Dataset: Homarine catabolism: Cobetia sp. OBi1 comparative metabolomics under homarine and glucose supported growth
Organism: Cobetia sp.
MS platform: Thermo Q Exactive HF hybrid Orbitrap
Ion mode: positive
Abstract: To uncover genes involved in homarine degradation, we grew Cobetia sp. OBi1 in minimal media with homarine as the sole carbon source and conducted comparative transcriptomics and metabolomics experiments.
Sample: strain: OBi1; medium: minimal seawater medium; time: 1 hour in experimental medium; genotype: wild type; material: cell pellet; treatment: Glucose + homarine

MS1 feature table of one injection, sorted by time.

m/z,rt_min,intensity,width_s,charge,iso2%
273.254,13.75,8.2e3,46,-,-
357.099,13.75,8.0e3,30,-,-
158.913,13.77,2.7e4,7,-,-
220.916,13.77,2.4e4,9,-,-
198.944,13.77,2.1e4,10,-,-
224.979,13.77,2.0e4,9,-,-
270.149,13.77,1.1e4,41,-,-
204.913,13.77,1.1e4,5,-,-
240.957,13.77,1.0e4,4,-,-
431.001,13.77,8.2e3,4,-,-
183.965,13.79,6.5e4,7,-,-
262.888,13.79,6.4e4,5,-,-
312.041,13.79,2.9e4,21,-,-
176.962,13.79,2.7e4,10,-,-
166.015,13.79,2.5e4,6,-,-
208.983,13.79,2.0e4,9,-,-
278.862,13.79,1.8e4,5,-,-
409.020,13.79,1.8e4,6,-,-
285.964,13.79,1.7e4,4,-,-
191.010,13.79,1.4e4,5,-,-
223.945,13.79,9.0e3,5,-,-
144.935,13.79,8.9e3,5,-,-
257.933,13.81,4.2e4,5,-,-
306.004,13.81,1.7e4,3,-,-
215.081,13.82,8.2e4,4,-,-
187.000,13.82,3.6e4,31,-,-
492.324,13.82,8.3e3,29,-,-
250.942,13.86,1.7e4,164,-,-
140.995,13.86,1.3e4,32,-,-
323.057,13.88,1.2e4,25,-,-
254.973,13.89,2.1e4,16,-,-
292.942,13.89,2.0e4,20,-,-
333.969,13.89,1.9e4,18,-,-
481.904,13.89,1.8e4,15,-,-
246.021,13.89,1.7e4,23,-,-
144.102,13.89,8.9e3,20,-,-
72.045,13.89,7.9e3,5,-,-
265.004,13.91,8.8e4,624,-,-
260.002,13.91,5.0e4,24,-,-
301.048,13.91,4.2e4,17,-,-
650.501,13.91,4.1e4,11,-,-
186.055,13.91,4.0e4,17,-,-
465.926,13.91,3.9e4,14,-,-
391.959,13.91,3.6e4,16,-,-
177.045,13.91,3.4e4,7,-,-
292.039,13.91,2.3e4,5,-,-
462.979,13.91,2.2e4,7,-,-
160.019,13.91,1.6e4,6,-,-
637.023,13.91,1.6e4,5,-,-
714.950,13.91,1.4e4,12,-,-
347.985,13.91,1.4e4,10,-,-
484.962,13.91,1.3e4,12,-,-
245.025,13.91,1.2e4,23,-,-
325.999,13.91,1.2e4,20,-,-
211.005,13.91,1.1e4,24,-,-
670.981,13.91,1.1e4,13,-,-
752.017,13.91,1.1e4,6,-,-
404.064,13.91,1.0e4,18,-,-
147.978,13.91,8.6e3,59,-,-
104.037,13.91,8.6e3,121,-,-
141.066,13.91,7.9e3,17,-,-
460.983,13.92,1.1e5,10,-,-
232.991,13.92,9.7e4,10,-,-
364.014,13.92,9.5e4,10,-,-
367.971,13.92,7.9e4,14,-,-
134.025,13.92,7.4e4,12,-,-
482.966,13.92,7.1e4,15,-,-
116.002,13.92,5.9e4,13,-,-
235.951,13.92,2.4e4,17,-,-
482.002,13.92,2.3e4,9,-,-
161.059,13.92,2.3e4,9,-,-
827.947,13.92,2.2e4,14,-,-
144.139,13.92,2.2e4,156,-,-
646.031,13.92,2.0e4,11,-,-
118.123,13.92,1.9e4,213,-,-
695.915,13.92,1.8e4,10,-,-
252.014,13.92,1.8e4,12,-,-
232.999,13.92,1.7e4,9,-,-
231.994,13.92,1.7e4,9,-,-
268.951,13.92,1.7e4,15,-,-
276.054,13.92,1.6e4,11,-,-
367.007,13.92,1.6e4,13,-,-
122.547,13.92,1.5e4,12,-,-
61.062,13.92,1.4e4,15,-,-
535.507,13.92,1.4e4,10,-,-
407.936,13.92,1.4e4,11,-,-
369.967,13.92,1.2e4,24,-,-
108.058,13.92,1.1e4,9,-,-
766.993,13.92,9.7e3,8,-,-
350.933,13.92,9.2e3,13,-,-
692.971,13.92,8.4e3,7,-,-
88.088,13.92,7.9e3,29,-,-
60.058,13.94,1.0e5,14,-,-
345.989,13.94,8.7e4,11,-,-
597.960,13.94,8.4e4,14,-,-
134.027,13.94,8.3e4,12,-,-
596.996,13.94,5.8e4,12,-,-
61.049,13.94,5.4e4,18,-,-
179.010,13.94,3.9e4,13,-,-
317.991,13.94,2.9e4,17,-,-
690.972,13.94,2.8e4,7,-,-
580.920,13.94,2.4e4,12,-,-
202.997,13.94,2.1e4,25,-,-
531.037,13.94,2.0e4,15,-,-
93.045,13.94,2.0e4,31,-,-
199.181,13.94,1.9e4,172,-,-
189.020,13.94,1.7e4,201,-,-
366.910,13.94,1.7e4,14,-,-
823.491,13.94,1.7e4,11,-,-
204.027,13.94,1.5e4,22,-,-
370.963,13.94,1.4e4,122,-,-
150.055,13.94,1.1e4,9,-,-
765.995,13.94,1.1e4,15,-,-
256.264,13.94,1.1e4,74,-,-
61.042,13.94,1.1e4,16,-,-
582.917,13.94,1.1e4,7,-,-
139.979,13.94,1.0e4,15,-,-
290.962,13.94,1.0e4,16,-,-
85.040,13.94,8.6e3,82,-,-
166.098,13.94,8.3e3,22,-,-
209.154,13.94,8.3e3,33,-,-
120.081,13.94,8.0e3,22,-,-
711.992,13.96,6.0e4,10,-,-
84.045,13.96,5.9e4,4,-,-
765.495,13.96,5.4e4,12,1,35
712.954,13.96,5.1e4,14,-,-
139.052,13.96,4.1e4,7,-,-
147.076,13.96,3.6e4,5,-,-
651.500,13.96,3.1e4,8,-,-
112.087,13.96,2.8e4,8,-,-
144.080,13.96,2.5e4,6,-,-
262.035,13.96,1.7e4,18,-,-
467.923,13.96,1.3e4,15,-,-
171.077,13.96,1.2e4,14,-,-
218.975,13.96,1.2e4,28,-,-
596.898,13.96,1.2e4,12,-,-
97.085,13.96,1.1e4,101,-,-
829.944,13.96,9.8e3,15,-,-
713.125,13.96,8.6e3,10,-,-
158.118,13.96,8.5e3,18,-,-
387.946,13.96,8.4e3,10,-,-
826.986,13.97,2.5e4,10,-,-
153.957,13.97,2.4e4,18,-,-
416.043,13.97,2.2e4,16,-,-
599.956,13.97,2.2e4,11,-,-
440.993,13.97,1.4e4,25,-,-
134.034,13.97,1.4e4,13,-,-
108.058,13.97,1.0e4,8,-,-
156.139,13.97,8.8e3,70,-,-
466.927,13.97,8.6e3,7,-,-
84.058,13.99,5.2e4,168,-,-
276.965,13.99,2.7e4,19,-,-
186.186,13.99,1.2e4,77,-,-
711.892,13.99,1.1e4,7,-,-
761.024,13.99,1.1e4,14,-,-
880.489,13.99,9.8e3,10,1,-
155.118,13.99,9.6e3,25,-,-
148.112,13.99,9.2e3,43,-,-
131.163,13.99,8.6e3,78,-,-
244.024,14.00,8.1e4,25,-,-
125.024,14.00,1.3e4,22,-,-
708.498,14.00,8.7e3,10,-,-
711.128,14.02,4.6e4,13,1,-
190.958,14.02,2.0e4,45,-,-
227.271,14.02,1.0e4,15,-,-
102.075,14.02,9.8e3,20,-,-
151.097,14.02,8.6e3,59,-,-
613.160,14.04,8.2e4,14,1,9
191.018,14.04,8.3e3,45,-,-
114.559,14.06,1.1e4,30,-,-
129.139,14.06,8.4e3,74,-,-
141.114,14.06,8.3e3,51,-,-
116.144,14.07,1.2e4,42,-,-
221.008,14.07,9.3e3,20,-,-
251.992,14.09,1.6e4,138,-,-
397.974,14.09,1.1e4,135,-,-
274.033,14.09,8.0e3,14,-,-
404.026,14.11,5.6e4,19,1,-
275.278,14.11,9.9e3,46,-,-
432.239,14.11,9.3e3,39,-,-
767.972,14.11,8.7e3,9,-,-
746.099,14.16,3.5e4,18,1,-
456.027,14.16,1.4e4,26,-,-
140.107,14.18,9.3e3,128,-,-
215.081,14.20,7.8e4,14,-,-
353.998,14.20,1.2e4,18,-,-
297.057,14.22,2.9e4,15,-,-
256.031,14.22,9.9e3,13,-,-
130.050,14.23,1.1e5,24,-,-
230.066,14.23,4.9e4,11,-,-
247.166,14.23,8.1e3,20,-,-
306.130,14.27,2.8e4,9,-,-
372.927,14.27,1.5e4,8,-,-
487.921,14.27,1.1e4,9,-,-
602.915,14.27,1.0e4,9,-,-
420.998,14.27,8.5e3,6,-,-
270.059,14.29,7.1e4,9,1,-
293.135,14.29,6.5e4,10,1,-
257.933,14.29,4.9e4,13,-,-
306.004,14.29,1.7e4,12,-,-
286.249,14.29,1.0e4,431,-,-
108.058,14.29,9.6e3,12,-,-
390.008,14.29,8.9e3,5,-,-
285.964,14.31,2.0e4,15,-,-
191.010,14.31,1.6e4,13,-,-
168.990,14.31,8.0e3,10,-,-
176.962,14.32,2.3e4,30,-,-
310.959,14.32,2.2e4,14,-,-
215.017,14.32,1.7e4,10,-,-
208.983,14.32,1.2e4,27,-,-
93.074,14.32,9.0e3,55,-,-
262.888,14.34,8.8e4,15,-,-
183.965,14.34,7.6e4,29,-,-
158.913,14.34,3.2e4,27,-,-
278.862,14.34,2.4e4,18,-,-
144.935,14.34,1.1e4,31,-,-
264.884,14.34,1.0e4,13,-,-
322.947,14.34,8.5e3,12,-,-
172.976,14.34,8.1e3,49,-,-
93.045,14.36,1.6e4,12,-,-
382.837,14.36,1.4e4,11,-,-
166.015,14.38,3.4e4,26,-,-
312.041,14.38,1.9e4,83,-,-
284.870,14.38,1.3e4,19,-,-
301.103,14.38,9.9e3,8,-,-
224.979,14.40,2.8e4,40,-,-
220.916,14.40,2.5e4,21,-,-
213.085,14.40,2.2e4,47,-,-
284.197,14.40,1.6e4,96,-,-
198.944,14.43,1.8e4,52,-,-
223.945,14.43,1.3e4,40,-,-
259.022,14.43,1.2e4,18,-,-
278.988,14.45,1.4e4,11,-,-
240.957,14.45,1.1e4,36,-,-
498.856,14.45,1.0e4,62,-,-
274.033,14.47,1.7e4,11,-,-
398.937,14.47,1.3e4,9,-,-
270.148,14.47,9.7e3,63,-,-
190.108,14.49,3.2e4,143,-,-
356.058,14.49,2.9e4,12,-,-
124.041,14.49,2.5e4,26,-,-
300.969,14.49,1.8e4,10,-,-
283.019,14.49,1.0e4,41,-,-
336.071,14.49,9.7e3,13,-,-
378.040,14.49,8.0e3,9,-,-
180.895,14.51,2.6e4,40,-,-
198.008,14.51,2.0e4,52,-,-
111.069,14.51,1.0e4,62,-,-
299.014,14.51,8.8e3,18,-,-
157.074,14.53,3.9e4,81,-,-
276.921,14.53,1.1e4,55,-,-
357.099,14.53,8.0e3,57,-,-
310.009,14.54,2.0e4,10,-,-
204.913,14.54,1.6e4,62,-,-
318.893,14.54,1.0e4,29,-,-
156.981,14.54,1.0e4,48,-,-
140.986,14.56,2.3e4,74,-,-
262.898,14.58,9.7e3,48,-,-
73.077,14.60,1.0e5,405,-,-
147.077,14.60,8.0e4,4,-,-
84.045,14.60,6.1e4,34,-,-
161.092,14.60,4.3e4,5,-,-
153.090,14.60,3.1e4,4,-,-
117.114,14.60,2.5e4,7,-,-
502.003,14.60,1.3e4,16,-,-
120.066,14.60,1.1e4,71,-,-
99.092,14.60,1.0e4,302,-,-
114.055,14.60,1.0e4,102,-,-
107.046,14.60,9.0e3,128,-,-
108.057,14.60,8.2e3,54,-,-
224.100,14.60,8.0e3,10,-,-
120.056,14.62,2.9e4,20,-,-
106.066,14.62,1.3e4,28,-,-
121.051,14.62,1.1e4,9,-,-
97.051,14.62,1.1e4,27,-,-
120.081,14.62,9.7e3,8,-,-
134.097,14.62,8.7e3,161,-,-
156.102,14.62,8.6e3,174,-,-
219.048,14.62,8.0e3,42,-,-
96.056,14.64,5.2e4,20,-,-
85.051,14.64,1.8e4,17,-,-
137.057,14.64,9.4e3,17,-,-
166.098,14.65,7.9e3,36,-,-
718.280,14.67,2.9e4,12,1,-
324.077,14.67,8.5e3,78,-,-
148.112,14.69,9.3e3,26,-,-
444.032,14.71,6.9e4,22,-,-
196.108,14.71,3.9e4,5,-,-
547.972,14.71,1.0e4,18,-,-
368.099,14.74,3.8e4,228,-,-
466.014,14.76,1.8e4,19,-,-
176.140,14.82,3.1e4,235,-,-
156.077,14.82,2.1e4,96,-,-
180.109,14.82,1.3e4,129,-,-
344.032,14.82,1.1e4,9,-,-
231.044,14.82,9.7e3,10,-,-
340.084,14.82,8.8e3,120,-,-
119.082,14.83,6.1e4,113,-,-
350.040,14.83,2.0e4,11,-,-
179.035,14.83,1.7e4,15,-,-
445.035,14.83,8.5e3,16,-,-
177.033,14.83,8.3e3,9,-,-
752.225,14.87,1.3e4,10,-,-
220.134,14.87,1.0e4,259,-,-
372.022,14.87,9.8e3,9,-,-
730.244,14.89,2.7e4,13,1,-
124.041,14.89,2.6e4,32,-,-
159.149,14.89,1.6e4,290,-,-
406.146,14.89,1.2e4,13,-,-
308.091,14.91,4.0e4,13,-,-
380.895,14.92,7.9e3,34,-,-
142.098,14.94,7.2e4,224,-,-
138.066,14.96,1.5e4,55,-,-
73.085,15.01,8.6e3,100,-,-
234.077,15.03,4.2e4,459,-,-
483.993,15.03,1.1e4,18,-,-
354.099,15.05,2.7e4,287,-,-
272.970,15.07,4.5e4,457,-,-
203.007,15.07,1.4e4,435,-,-
220.926,15.09,3.7e4,449,-,-
298.903,15.09,9.6e3,129,-,-
375.939,15.09,9.0e3,38,-,-
124.042,15.10,2.6e4,13,-,-
382.131,15.10,1.5e4,87,-,-
419.141,15.10,1.1e4,33,-,-
159.077,15.12,5.6e4,4,-,-
464.082,15.12,1.8e4,13,-,-
338.886,15.12,9.8e3,45,-,-
196.108,15.20,7.0e4,7,-,-
80.948,15.20,1.3e4,18,-,-
124.041,15.25,2.8e4,23,-,-
313.997,15.27,3.8e4,274,-,-
85.040,15.29,8.4e3,40,-,-
299.943,15.31,8.6e3,46,-,-
406.146,15.35,1.5e4,12,-,-
716.264,15.40,4.1e4,13,1,-
169.134,15.40,1.0e4,46,-,-
738.245,15.40,8.4e3,7,-,-
254.148,15.42,5.6e4,23,1,-
276.130,15.42,1.8e4,23,-,-
552.871,15.42,8.0e3,35,-,-
598.069,15.44,1.1e5,12,1,-
405.010,15.44,2.2e4,12,-,-
180.088,15.44,1.9e4,13,-,-
603.025,15.46,4.3e4,12,1,-
86.097,15.46,3.0e4,29,-,-
114.559,15.46,9.3e3,46,-,-
101.108,15.49,2.4e4,218,-,-
625.007,15.49,1.9e4,11,-,-
184.145,15.51,1.1e4,33,-,-
156.139,15.51,8.2e3,14,-,-
456.883,15.51,7.9e3,46,-,-
525.184,15.55,3.5e4,12,1,-
547.166,15.55,2.0e4,13,-,-
124.041,15.56,3.0e4,5,-,-
80.948,15.58,1.2e4,11,-,-
505.988,15.60,1.4e4,16,-,-
196.108,15.67,8.0e4,4,-,-
141.074,15.67,4.9e4,4,-,-
147.077,15.67,4.1e4,5,-,-
262.888,15.67,1.4e4,6,-,-
224.100,15.67,8.3e3,83,-,-
153.090,15.69,2.4e4,5,-,-
126.092,15.69,8.7e3,19,-,-
523.998,15.69,8.5e3,27,-,-
166.015,15.69,8.2e3,18,-,-
187.108,15.71,4.5e4,22,-,-
141.102,15.71,1.8e4,35,-,-
248.124,15.71,1.1e4,28,-,-
266.097,15.71,8.2e3,15,-,-
186.124,15.72,6.6e4,22,1,-
288.091,15.72,1.2e4,13,-,-
267.131,15.72,1.1e4,25,-,-
169.097,15.72,9.3e3,18,-,-
248.098,15.74,6.4e4,23,1,-
75.092,15.74,2.7e4,22,-,-
242.090,15.74,1.3e4,21,-,-
162.907,15.76,1.7e4,88,-,-
205.132,15.76,8.7e3,17,-,-
268.155,15.76,8.4e3,7,-,-
139.087,15.79,1.4e4,53,-,-
159.077,15.81,2.9e4,4,-,-
188.128,15.81,8.9e3,11,-,-
391.961,15.87,1.9e4,208,-,-
156.113,15.87,1.9e4,28,-,-
106.066,15.94,1.4e4,17,-,-
108.056,15.94,9.2e3,30,-,-
112.062,15.95,1.1e5,20,-,-
96.056,15.95,4.4e4,18,-,-
120.056,15.95,2.6e4,15,-,-
85.052,15.95,2.1e4,12,-,-
97.051,15.95,1.2e4,20,-,-
120.081,15.95,1.0e4,20,-,-
134.097,15.95,8.7e3,12,-,-
144.081,15.99,1.2e4,31,-,-
73.085,15.99,9.3e3,92,-,-
183.161,16.02,9.1e3,169,-,-
148.112,16.02,8.1e3,37,-,-
270.129,16.04,1.4e4,58,-,-
456.883,16.04,1.0e4,114,-,-
